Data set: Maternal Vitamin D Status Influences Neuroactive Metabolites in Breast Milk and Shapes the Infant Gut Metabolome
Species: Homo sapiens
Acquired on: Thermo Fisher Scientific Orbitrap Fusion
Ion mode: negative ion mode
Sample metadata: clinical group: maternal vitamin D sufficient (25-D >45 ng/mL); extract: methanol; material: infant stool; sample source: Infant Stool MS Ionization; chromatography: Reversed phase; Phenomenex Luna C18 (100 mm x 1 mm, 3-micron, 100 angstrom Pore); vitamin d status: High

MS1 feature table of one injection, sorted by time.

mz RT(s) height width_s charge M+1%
278.1478 1309 3.3e4 10 - -
458.4214 1309 2.9e4 10 1 30
112.9855 1310 8.5e4 6 - -
115.9206 1311 3.8e4 4 - -
117.9286 1311 4.5e4 5 - -
429.1950 1313 5.2e4 25 - -
362.9828 1313 2.4e4 12 - -
399.1480 1313 2.2e4 27 - -
362.9553 1314 2.6e4 13 - -
112.9855 1314 7.5e4 3 - -
117.0192 1314 4.4e4 2 - -
112.9855 1316 8.0e4 7 - -
117.9286 1316 3.8e4 2 - -
117.0192 1317 4.6e4 8 - -
543.3393 1317 2.5e4 11 - -
530.3021 1317 8.1e4 11 1 19
608.3177 1318 7.4e4 13 1 29
612.2605 1319 5.3e4 13 - -
117.9286 1320 3.5e4 2 - -
613.2631 1321 2.0e4 10 - -
577.3740 1321 1.8e4 11 - -
480.3094 1322 2.7e4 10 - -
371.2547 1322 2.3e4 11 1 23
144.0666 1323 5.5e4 7 - -
115.9206 1323 3.2e4 6 - -
117.9286 1324 4.2e4 4 - -
112.9855 1324 7.4e4 3 - -
362.9557 1325 2.6e4 8 - -
145.0506 1325 3.4e4 12 1 12
115.9206 1326 3.4e4 4 - -
117.0192 1326 4.6e4 5 - -
146.9233 1327 2.0e4 10 - -
317.2119 1328 1.9e4 17 1 27
117.0192 1328 4.6e4 6 - -
115.9206 1329 3.9e4 7 - -
362.9827 1329 2.6e4 20 - -
445.1900 1329 2.5e4 20 1 27
112.9855 1329 8.3e4 8 - -
146.9233 1329 1.9e4 5 - -
117.9286 1330 5.0e4 6 - -
192.9288 1332 3.4e4 228 - -
146.9233 1335 2.1e4 4 - -
112.9855 1336 8.4e4 8 - -
117.9286 1336 4.8e4 2 - -
129.0557 1336 5.9e4 2 - -
145.0506 1336 3.3e4 4 - -
362.9554 1337 2.2e4 9 - -
144.0666 1338 6.1e4 16 - -
115.9206 1338 4.2e4 6 - -
359.2225 1338 2.6e4 21 1 30
362.9559 1339 2.6e4 8 - -
145.0506 1340 3.3e4 11 - -
112.9855 1340 8.5e4 10 - -
144.9234 1341 4.5e4 73 - -
146.9233 1341 2.0e4 5 - -
117.9286 1342 5.0e4 7 - -
515.3048 1342 3.7e4 42 1 33
362.9826 1342 2.7e4 6 - -
100.9335 1342 2.5e4 4 - -
117.0192 1343 5.4e4 4 - -
144.0666 1344 5.6e4 3 - -
362.9554 1345 2.3e4 5 - -
129.0557 1346 5.8e4 25 - -
117.0192 1347 5.0e4 2 - -
524.2688 1347 2.2e4 18 - -
363.2148 1347 4.1e4 12 1 23
395.1524 1347 2.0e4 11 - -
202.0712 1347 1.9e4 12 - -
100.9335 1348 3.0e4 15 - -
362.9555 1348 2.9e4 8 - -
341.2441 1348 2.4e4 9 1 19
144.0666 1349 5.7e4 5 - -
146.9386 1349 3.8e4 21 - -
146.9233 1350 2.0e4 4 - -
117.0192 1351 4.8e4 8 - -
144.0666 1351 5.5e4 3 - -
115.9206 1352 4.1e4 9 - -
145.0506 1353 3.4e4 18 - -
362.9827 1354 2.4e4 13 - -
115.9206 1354 4.5e4 5 - -
146.9233 1356 1.8e4 5 - -
526.3515 1357 7.5e4 9 1 26
146.9233 1357 1.9e4 3 - -
114.9340 1358 2.6e4 85 - -
144.0666 1358 5.7e4 9 - -
115.9206 1359 4.2e4 9 - -
362.9552 1359 2.5e4 3 - -
389.0908 1360 5.4e4 18 1 18
202.0715 1360 2.0e4 5 - -
566.3458 1360 1.8e4 11 - -
436.2831 1361 3.8e4 17 - -
117.9286 1361 5.2e4 16 - -
117.0192 1361 5.1e4 8 - -
233.1547 1364 7.2e4 14 1 19
524.3359 1364 2.3e4 11 1 23
362.9560 1364 2.5e4 13 - -
146.9233 1364 2.0e4 8 - -
144.0666 1365 6.0e4 13 - -
112.9855 1366 8.9e4 18 - -
146.9386 1367 3.3e4 30 - -
145.0506 1369 3.6e4 4 - -
320.2309 1369 3.4e4 11 1 12
431.2107 1369 2.4e4 15 1 25
100.9335 1370 2.9e4 8 - -
131.0713 1370 1.8e4 88 - -
117.9286 1370 5.0e4 3 - -
144.9918 1371 2.1e4 110 - -
112.9855 1373 8.9e4 7 - -
146.9233 1373 2.0e4 4 - -
117.9286 1374 5.0e4 4 - -
115.9206 1374 4.6e4 8 - -
146.9233 1374 1.9e4 2 - -
112.9855 1375 8.6e4 2 - -
117.0192 1375 4.6e4 2 - -
362.9825 1375 2.4e4 19 - -
112.9855 1376 8.9e4 8 - -
362.9554 1377 2.8e4 17 - -
115.9206 1377 4.3e4 3 - -
202.0716 1378 2.0e4 4 - -
117.9286 1378 5.6e4 6 - -
144.9234 1379 5.6e4 43 - -
146.9233 1379 2.1e4 5 - -
117.0192 1379 4.7e4 5 - -
129.0557 1380 5.8e4 21 - -
115.9206 1381 4.2e4 4 - -
117.9286 1382 5.2e4 2 - -
117.0192 1382 4.5e4 3 - -
144.0666 1383 5.5e4 11 - -
100.9335 1383 3.5e4 10 - -
362.9828 1383 2.6e4 14 - -
112.9855 1384 9.1e4 5 1 3
129.0557 1384 5.1e4 5 - -
115.9206 1384 4.9e4 2 - -
320.2309 1386 4.9e4 9 1 16
531.2998 1386 2.2e4 31 1 34
146.9233 1386 1.8e4 6 - -
115.9206 1388 5.1e4 5 - -
362.9561 1388 2.4e4 10 - -
413.2001 1389 1.1e5 19 1 24
265.1480 1389 3.5e4 118 1 19
362.9823 1389 2.2e4 12 - -
117.9286 1390 5.4e4 10 - -
129.0557 1390 5.0e4 5 - -
117.0192 1390 4.3e4 7 - -
362.9556 1390 2.8e4 13 - -
115.9206 1391 4.3e4 2 - -
117.9286 1392 5.3e4 3 - -
190.9285 1392 5.3e4 77 - -
145.0506 1392 3.6e4 33 - -
115.9206 1395 4.7e4 4 - -
554.3458 1396 4.8e4 9 1 33
202.0713 1397 1.8e4 3 - -
162.9824 1397 4.2e4 261 - -
362.9828 1397 2.4e4 13 - -
129.0557 1398 5.1e4 9 1 8
117.0192 1398 4.8e4 8 1 5
112.9855 1398 8.6e4 17 - -
144.9234 1398 5.6e4 18 - -
146.9233 1399 2.1e4 12 - -
115.9206 1401 4.9e4 3 - -
362.9560 1401 2.4e4 12 - -
115.9206 1403 4.5e4 2 - -
293.2122 1404 5.9e4 9 1 24
117.9286 1404 5.2e4 10 - -
452.2992 1404 2.1e4 10 1 23
283.2642 1404 1.2e5 10 1 18
362.9827 1404 2.4e4 7 - -
145.0505 1405 3.0e4 2 - -
117.0192 1406 4.8e4 11 - -
297.2433 1406 4.0e4 14 - -
146.9386 1406 2.8e4 19 - -
199.0435 1407 2.0e4 25 - -
362.9556 1408 2.3e4 4 - -
144.9234 1408 5.4e4 3 - -
100.9335 1408 3.5e4 10 - -
146.9233 1409 2.0e4 20 - -
115.9206 1409 4.6e4 2 - -
112.9855 1410 8.0e4 5 - -
145.0506 1410 3.2e4 28 - -
144.9234 1411 4.7e4 5 - -
362.9560 1411 2.7e4 10 - -
362.9585 1411 1.9e4 4 - -
117.9286 1411 5.0e4 4 - -
115.9206 1412 5.1e4 5 - -
439.2701 1412 1.8e4 11 - -
387.2150 1413 2.1e4 18 - -
158.0823 1414 1.2e5 2 - -
117.9286 1414 5.0e4 4 - -
144.9234 1416 5.1e4 3 - -
100.9335 1416 3.2e4 9 - -
117.9286 1417 5.1e4 3 - -
144.9234 1418 5.2e4 2 - -
112.9855 1419 8.7e4 17 - -
129.0557 1419 4.6e4 10 - -
115.9206 1419 5.3e4 7 - -
100.9335 1419 4.0e4 4 - -
364.9740 1419 2.3e4 593 - -
336.1592 1419 2.2e4 20 - -
144.9234 1420 5.9e4 5 - -
146.9386 1420 2.9e4 60 - -
362.9826 1420 2.7e4 12 - -
345.2431 1420 2.7e4 22 - -
202.0713 1420 1.9e4 6 - -
117.9286 1421 5.4e4 2 1 9
362.9554 1421 2.5e4 5 - -
132.9234 1421 1.9e4 106 - -
100.9335 1424 3.1e4 3 - -
115.9206 1425 4.7e4 3 - -
117.9286 1425 5.4e4 6 - -
362.9551 1425 2.3e4 8 - -
144.9234 1426 5.8e4 3 - -
443.1744 1426 1.8e4 22 - -
321.2431 1426 8.3e4 21 1 22
117.0192 1426 4.1e4 5 - -
362.9833 1426 2.5e4 6 - -
144.0666 1427 5.5e4 19 - -
158.0823 1428 1.2e5 4 - -
362.9576 1428 2.3e4 4 - -
129.0557 1428 4.8e4 18 - -
146.9233 1428 1.8e4 9 - -
115.9206 1429 5.6e4 10 - -
100.9335 1429 4.4e4 5 - -
117.0192 1429 4.3e4 7 - -
114.9340 1429 2.4e4 40 - -
100.9335 1430 3.4e4 2 - -
463.9665 1431 1.0e5 155 - -
144.9234 1431 6.3e4 6 - -
284.2231 1431 3.2e4 7 1 18
117.9286 1433 5.4e4 8 - -
469.2264 1433 2.3e4 32 - -
144.0666 1433 5.3e4 23 - -
158.0823 1435 1.2e5 8 - -
117.9286 1437 5.6e4 9 - -
117.0192 1437 4.4e4 6 - -
100.9335 1437 3.5e4 6 - -
145.0506 1437 3.1e4 8 - -
343.2274 1437 2.2e4 10 - -
144.9918 1438 1.9e4 45 - -
115.9206 1439 5.6e4 4 - -
100.9335 1442 3.8e4 4 - -
112.9855 1442 8.2e4 7 - -
158.0823 1443 1.2e5 7 - -
144.9234 1443 5.6e4 10 - -
114.9340 1443 2.4e4 34 - -
362.9830 1443 2.3e4 7 - -
480.3095 1443 3.0e4 9 1 30
362.9559 1444 2.5e4 8 - -
384.1564 1445 3.8e4 22 - -
202.0715 1445 2.0e4 4 - -
117.9286 1446 5.5e4 7 - -
112.9855 1446 8.5e4 8 - -
144.9234 1447 6.2e4 11 - -
100.9335 1447 4.4e4 4 - -
129.0557 1448 4.2e4 5 - -
115.9206 1448 5.4e4 10 - -
568.3615 1450 1.2e5 10 1 29
347.1711 1450 4.1e4 10 1 15
391.2252 1450 3.4e4 73 - -
169.9927 1451 2.6e4 139 - -
362.9800 1451 1.8e4 5 - -
100.9335 1452 3.8e4 4 - -
115.9206 1452 5.1e4 3 - -
129.0557 1453 4.0e4 7 - -
144.0666 1453 5.0e4 4 - -
117.0192 1453 4.1e4 3 - -
362.9556 1454 2.8e4 12 - -
117.9286 1454 5.4e4 5 - -
362.9828 1456 2.5e4 13 - -
202.0710 1456 2.0e4 5 - -
158.0823 1456 1.1e5 2 - -
144.9234 1456 5.5e4 6 - -
112.9855 1457 8.2e4 7 - -
115.9206 1457 5.9e4 7 - -
362.9822 1458 2.5e4 11 - -
299.0954 1458 1.9e4 8 - -
100.9335 1458 3.8e4 8 - -
117.9286 1461 5.6e4 11 - -
129.0557 1461 3.7e4 14 - -
115.9206 1461 5.9e4 4 - -
144.0666 1462 5.2e4 9 - -
362.9558 1462 3.1e4 9 - -
112.9855 1464 7.6e4 2 - -
145.0506 1464 2.6e4 18 - -
146.9233 1465 1.8e4 11 - -
158.0823 1465 1.2e5 9 - -
144.9234 1465 5.9e4 34 - -
100.9335 1465 4.2e4 16 - -
132.9234 1465 2.2e4 47 - -
362.9556 1466 2.9e4 9 - -
144.0666 1466 4.5e4 6 - -
115.9206 1467 5.5e4 3 - -
158.0823 1467 1.2e5 12 1 9
519.3907 1467 2.3e4 15 - -
202.0716 1467 1.9e4 5 - -
190.9285 1468 3.7e4 21 - -
117.0192 1469 4.5e4 8 - -
362.9826 1469 2.4e4 13 - -
117.9286 1470 4.9e4 6 - -
617.4816 1470 1.8e4 13 - -
144.0666 1474 4.4e4 10 - -
117.9286 1474 4.0e4 3 - -
323.2588 1474 3.0e4 11 - -
362.9559 1475 2.2e4 12 - -
251.1483 1477 2.4e4 8 - -
202.0712 1477 1.9e4 7 - -
129.0557 1478 3.5e4 11 - -
640.2919 1479 4.3e4 9 1 35
100.9335 1479 3.1e4 4 - -
558.3327 1480 5.5e4 9 1 30
636.3490 1480 5.4e4 11 1 30
362.9829 1480 2.4e4 10 - -
537.3281 1480 2.0e4 6 1 27
112.9855 1482 6.6e4 3 1 3
362.9830 1483 2.3e4 6 - -
115.9206 1483 4.8e4 5 - -
362.9567 1484 2.4e4 8 - -
115.9206 1485 5.1e4 4 - -
117.9286 1485 4.6e4 4 - -
145.0506 1485 2.4e4 21 1 12
144.0666 1485 4.6e4 18 - -
100.9335 1485 3.8e4 5 - -
112.9855 1486 6.6e4 2 - -
202.0704 1486 1.8e4 4 - -
117.9286 1487 4.1e4 2 - -
451.3275 1487 2.0e4 8 - -
479.2650 1487 1.9e4 7 1 27
202.0715 1488 1.9e4 5 - -
112.9855 1488 5.7e4 9 - -
100.9335 1491 4.0e4 5 - -
129.0557 1491 3.3e4 17 - -
621.5071 1491 6.8e4 8 - -
362.9827 1491 2.6e4 12 - -
362.9555 1492 2.2e4 8 - -
301.2654 1493 7.8e4 10 - -
117.9286 1493 4.5e4 4 - -
337.2326 1493 4.1e4 9 - -
299.2489 1493 2.9e4 7 - -
399.1840 1493 8.2e4 7 - -
622.5105 1493 2.8e4 7 - -
117.0192 1494 3.3e4 3 - -
447.1896 1495 2.4e4 17 - -
134.8946 1495 2.1e4 7 - -
115.9206 1498 5.4e4 11 - -
202.0709 1501 1.8e4 7 - -
129.0557 1501 3.6e4 14 - -
362.9550 1501 2.2e4 4 - -
325.1840 1501 2.0e4 59 - -
158.0823 1502 1.1e5 15 - -
144.0666 1502 4.8e4 31 - -
117.9286 1503 5.2e4 8 - -
190.9285 1503 2.9e4 62 - -
145.0506 1503 2.4e4 72 - -
617.4815 1504 2.9e4 5 - -
469.2264 1504 2.5e4 11 1 27
391.2882 1504 1.8e4 42 - -
117.9286 1504 5.0e4 8 - -
362.9799 1505 1.8e4 4 - -
362.9828 1506 2.4e4 14 - -
202.0715 1506 1.9e4 9 - -
441.2856 1507 8.2e4 11 1 23
144.9234 1507 7.0e4 19 - -
115.9206 1507 6.2e4 7 - -
100.9335 1507 4.8e4 17 - -
117.0192 1507 4.1e4 15 - -
362.9556 1507 2.6e4 12 - -
112.9855 1508 7.7e4 13 - -
146.9386 1508 1.8e4 59 - -
112.9855 1510 7.6e4 3 - -
115.9206 1510 6.2e4 3 - -
202.0712 1511 2.1e4 4 - -
114.9340 1514 2.1e4 56 - -
158.0823 1514 1.1e5 3 - -
112.9855 1514 7.5e4 8 - -
202.0716 1514 2.3e4 3 - -
362.9562 1516 2.3e4 11 - -
192.9288 1516 2.7e4 68 - -
132.9234 1517 2.8e4 52 - -
466.3302 1517 2.6e4 9 1 27
362.9826 1517 2.1e4 12 - -
427.1793 1517 2.0e4 9 - -
112.9855 1519 8.3e4 4 - -
115.9206 1519 6.4e4 8 - -
100.9335 1519 5.0e4 11 - -
202.0709 1519 1.8e4 5 - -
129.0557 1520 2.9e4 12 - -
464.3145 1522 7.0e4 11 - -
554.3822 1522 2.2e4 9 - -
117.9286 1523 4.8e4 7 - -
344.1565 1523 1.9e4 14 - -
202.0714 1524 2.0e4 8 - -
100.9335 1525 4.6e4 6 - -
362.9554 1525 2.3e4 2 - -
362.9824 1525 2.2e4 5 - -
115.9206 1526 6.5e4 6 - -
477.3432 1526 2.0e4 11 - -
362.9555 1527 2.5e4 5 - -
112.9855 1528 7.5e4 7 - -
114.9340 1530 2.1e4 42 - -
115.9206 1530 6.5e4 3 - -
362.9829 1530 2.4e4 5 - -
